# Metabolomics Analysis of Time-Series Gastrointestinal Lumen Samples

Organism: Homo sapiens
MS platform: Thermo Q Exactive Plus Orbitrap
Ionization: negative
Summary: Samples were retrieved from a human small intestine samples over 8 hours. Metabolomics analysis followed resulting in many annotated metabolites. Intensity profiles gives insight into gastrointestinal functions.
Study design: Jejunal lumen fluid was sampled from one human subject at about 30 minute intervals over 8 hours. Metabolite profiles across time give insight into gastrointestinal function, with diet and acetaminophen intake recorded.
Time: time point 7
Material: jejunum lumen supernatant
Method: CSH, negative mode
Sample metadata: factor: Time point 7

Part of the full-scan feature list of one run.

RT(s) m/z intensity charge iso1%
619 211.2259 2.9e5 - -
619 212.9267 2.8e5 - -
619 213.0891 1.8e5 - -
619 439.2823 1.4e5 - -
619 127.0360 1.2e5 - -
619 159.1011 1.1e5 - -
619 398.9858 2.5e5 - -
619 405.3026 1.3e5 - -
619 417.3209 6.8e4 - -
620 384.9701 1.2e5 - -
620 218.9625 7.5e4 - -
620 217.0380 1.2e5 - -
620 116.0238 7.0e4 - -
620 176.9481 7.0e4 - -
621 248.9961 1.9e5 - -
621 232.9645 1.2e5 - -
621 194.9874 2.7e5 - -
621 286.1107 1.8e5 - -
621 363.2562 1.3e5 - -
621 272.0951 7.2e4 - -
621 157.0105 7.1e4 - -
622 115.9191 1.6e5 - -
622 465.3242 1.4e5 - -
622 394.2863 1.4e5 - -
622 159.9775 1.1e5 - -
623 256.2354 2.0e5 - -
623 370.2430 1.2e5 - -
623 382.9549 7.5e4 - -
623 141.0469 2.5e5 - -
623 212.0482 1.9e5 - -
623 314.9678 7.2e4 - -
624 201.0242 2.3e5 - -
624 420.3219 1.5e5 - -
624 217.0069 8.5e4 - -
625 213.0890 1.9e5 - -
625 176.9824 1.9e5 - -
625 216.9956 7.7e4 - -
626 276.9420 2.4e5 - -
626 480.9887 1.5e5 - -
626 135.0344 2.6e5 - -
626 300.0085 1.3e5 - -
627 445.2201 1.6e5 - -
627 254.9600 4.8e5 - -
627 396.9293 2.2e5 - -
627 434.9794 7.7e4 - -
627 400.9814 6.9e4 - -
628 220.0190 9.3e4 - -
628 418.9119 7.8e4 - -
628 160.9723 7.5e4 - -
628 306.9544 6.9e4 - -
628 358.9450 2.3e5 - -
628 217.0380 1.4e5 - -
628 143.9898 1.4e5 - -
628 300.9113 1.3e5 - -
628 341.1263 1.2e5 - -
628 138.0181 1.1e5 - -
629 212.0515 2.4e5 - -
629 212.0993 2.2e5 - -
629 334.9493 1.8e5 - -
629 154.9947 1.2e5 - -
629 196.0238 7.7e4 - -
629 215.0802 7.3e4 - -
629 427.0171 1.6e5 - -
629 256.9562 7.1e4 - -
629 382.9141 1.3e5 - -
629 404.8959 7.9e4 - -
629 235.9722 7.3e4 - -
630 148.1116 1.8e5 - -
630 262.0201 2.4e5 - -
630 365.2658 6.6e4 - -
631 210.9307 7.7e4 - -
631 356.2797 6.9e4 - -
631 212.0481 2.2e5 - -
631 212.1025 2.0e5 - -
631 352.9769 1.3e5 - -
631 269.2479 7.6e4 - -
632 140.9854 3.4e5 - -
632 141.0088 2.3e5 - -
632 212.0515 2.2e5 - -
632 577.4129 1.4e5 - -
632 306.9546 1.2e5 - -
632 394.2618 8.1e4 - -
632 213.0149 6.7e4 - -
632 211.2266 2.6e5 - -
632 362.9805 1.9e5 - -
632 405.3027 1.4e5 - -
632 404.9505 1.3e5 - -
632 245.0671 7.7e4 - -
632 892.6786 7.4e4 - -
632 416.9526 7.0e4 - -
633 135.0344 2.3e5 - -
633 272.0952 1.2e5 - -
633 212.0960 2.8e5 - -
633 336.9631 2.5e5 - -
633 337.2351 1.6e5 - -
633 234.9809 7.0e4 - -
633 507.3732 2.9e5 - -
633 141.0104 2.1e5 - -
633 445.2203 1.7e5 - -
633 274.9710 7.7e4 - -
634 141.0517 3.7e5 - -
634 215.0670 7.8e4 - -
634 213.0208 1.6e5 - -
634 216.9957 7.7e4 - -
634 347.0101 7.0e4 - -
635 300.9112 6.6e4 - -
636 213.1326 1.6e5 - -
637 171.1377 2.1e5 - -
637 359.0302 7.0e4 - -
637 143.0196 3.6e5 - -
638 154.9947 1.0e5 - -
638 270.9742 6.9e4 - -
638 176.9824 2.1e5 - -
638 213.0889 1.7e5 - -
638 434.9798 8.1e4 - -
639 306.9545 1.2e5 - -
639 216.9957 8.3e4 - -
639 480.9881 7.9e4 - -
639 409.2902 7.6e4 - -
639 129.0542 7.3e4 - -
639 181.0080 2.5e5 - -
639 213.0160 1.2e5 - -
639 341.1266 7.2e4 - -
639 274.1802 7.0e4 - -
640 218.9625 7.1e4 - -
640 135.0342 2.6e5 - -
640 508.9839 1.4e5 - -
640 300.1253 7.8e4 - -
641 379.2676 2.1e5 - -
641 448.9956 1.7e5 - -
641 292.8906 1.5e5 - -
641 483.3263 1.3e5 - -
641 314.9680 7.9e4 - -
641 213.1333 1.6e5 - -
642 146.0232 1.1e5 - -
642 246.9803 1.4e5 - -
642 396.9701 7.7e4 - -
643 213.0213 1.7e5 - -
643 225.1096 7.3e4 - -
643 274.9710 7.2e4 - -
643 176.9823 1.8e5 - -
644 213.1355 1.6e5 - -
644 551.0311 7.7e4 - -
645 166.0315 4.9e5 - -
645 141.0087 2.3e5 - -
645 192.9572 1.5e5 - -
645 382.9141 1.3e5 - -
646 455.0488 7.0e4 - -
646 494.9682 7.7e4 - -
646 480.9881 7.7e4 - -
646 173.1169 7.3e4 - -
646 404.8961 7.2e4 - -
647 445.2203 2.0e5 - -
647 819.6381 1.4e5 - -
647 278.9379 1.4e5 - -
647 245.0670 6.6e4 - -
647 280.9776 1.8e5 - -
647 155.9455 1.3e5 - -
647 129.0541 1.2e5 - -
647 215.0809 6.8e4 - -
647 482.9844 1.7e5 - -
647 227.2006 1.3e5 - -
648 233.9230 1.4e5 - -
648 159.9774 1.1e5 - -
648 232.9644 7.7e4 - -
648 142.0218 7.4e4 - -
648 185.0458 6.9e4 - -
648 216.9957 8.1e4 - -
649 211.2262 3.2e5 - -
649 212.9265 3.0e5 - -
649 418.9657 1.7e5 - -
649 508.9353 1.6e5 - -
649 300.9112 1.5e5 - -
649 412.9654 7.3e4 - -
649 135.0344 2.4e5 - -
649 213.0218 1.4e5 - -
649 482.3319 7.7e4 - -
649 125.0416 7.4e4 - -
650 115.9191 2.0e5 - -
650 188.9703 1.8e5 - -
650 256.9562 6.7e4 - -
650 141.0104 2.3e5 - -
651 141.0472 2.4e5 - -
651 176.9823 2.2e5 - -
651 220.9948 1.4e5 - -
651 215.0808 1.1e5 - -
651 892.6786 7.7e4 - -
652 468.9687 1.5e5 - -
652 129.9743 1.2e5 - -
652 302.0876 8.0e4 - -
652 297.1523 6.8e4 - -
652 135.0343 2.9e5 - -
652 157.0855 1.4e5 - -
652 214.0116 6.7e4 - -
653 291.0429 4.1e5 - -
653 186.1123 2.0e5 - -
653 463.0110 2.0e5 - -
653 465.3238 1.5e5 - -
653 300.0083 1.3e5 - -
653 551.0305 1.3e5 - -
